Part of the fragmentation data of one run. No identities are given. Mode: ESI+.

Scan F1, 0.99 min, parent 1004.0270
S [over 33%]: 944.002
M [8 to 33%]: 945.003; 944.922; 943.922; 789.987; 727.677; 84.084
W [up to 8%]: 1000.942; 986.905; 985.935; 945.987; 921.989; 717.962; 716.180; 714.985; 563.975; 431.916; 394.000; 82.946

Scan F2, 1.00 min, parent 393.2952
S [over 33%]: 368.209; 349.191; 347.209; 329.176; 327.156; 309.150; 167.035
M [8 to 33%]: 371.199; 370.946; 353.075; 265.010; 185.204; 168.033

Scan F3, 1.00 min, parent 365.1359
S [over 33%]: 365.140
M [8 to 33%]: 361.213; 344.156; 341.180; 317.177; 293.026; 292.075; 221.122
W [up to 8%]: 342.231; 294.915

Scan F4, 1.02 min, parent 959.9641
S [over 33%]: 959.967; 957.997
M [8 to 33%]: 949.989; 901.979; 881.005; 825.982; 790.999; 778.044; 713.959; 529.640; 480.476; 454.930; 433.160; 399.112; 250.916; 248.867; 247.923
W [up to 8%]: 898.416; 660.135; 233.763; 124.840; 106.882

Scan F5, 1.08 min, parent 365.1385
S [over 33%]: 365.136
M [8 to 33%]: 360.196; 341.255; 341.185; 338.180; 321.205; 319.157
W [up to 8%]: 361.103; 156.908

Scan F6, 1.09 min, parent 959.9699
S [over 33%]: 959.980; 958.002
M [8 to 33%]: 956.964; 953.230; 919.976; 912.787; 910.419; 881.971; 826.963; 825.960; 726.875; 635.945; 554.697; 465.933; 450.881; 355.919; 335.899; 324.915; 307.155; 218.982
W [up to 8%]: 953.040

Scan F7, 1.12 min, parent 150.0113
S [over 33%]: 131.067; 105.960
W [up to 8%]: 144.981

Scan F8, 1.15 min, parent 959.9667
S [over 33%]: 959.969; 957.993
M [8 to 33%]: 714.932; 683.183; 657.955; 655.927; 641.609; 430.093; 355.193; 339.132; 229.927; 165.047; 153.064
W [up to 8%]: 921.034; 677.951

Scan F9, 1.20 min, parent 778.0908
S [over 33%]: 693.999
M [8 to 33%]: 778.086; 737.041; 736.034; 695.995; 694.995; 560.542; 538.012; 469.988; 449.964; 429.963; 357.962; 317.941; 316.986; 287.971; 281.112; 255.983; 225.940
W [up to 8%]: 693.921; 504.048; 409.938; 161.947

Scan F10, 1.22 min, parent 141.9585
S [over 33%]: 97.968
M [8 to 33%]: 131.985; 118.969; 98.059

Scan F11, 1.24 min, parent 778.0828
S [over 33%]: 693.985
M [8 to 33%]: 778.076; 736.041; 696.016; 695.000; 564.944; 561.981; 557.218; 541.967; 429.959; 407.950; 385.788; 225.005
W [up to 8%]: 694.948

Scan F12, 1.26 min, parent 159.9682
S [over 33%]: 159.969; 97.967
M [8 to 33%]: 158.003; 150.976; 141.956; 118.943; 115.973; 113.098; 112.970

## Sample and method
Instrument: maXis
Run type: blank
Data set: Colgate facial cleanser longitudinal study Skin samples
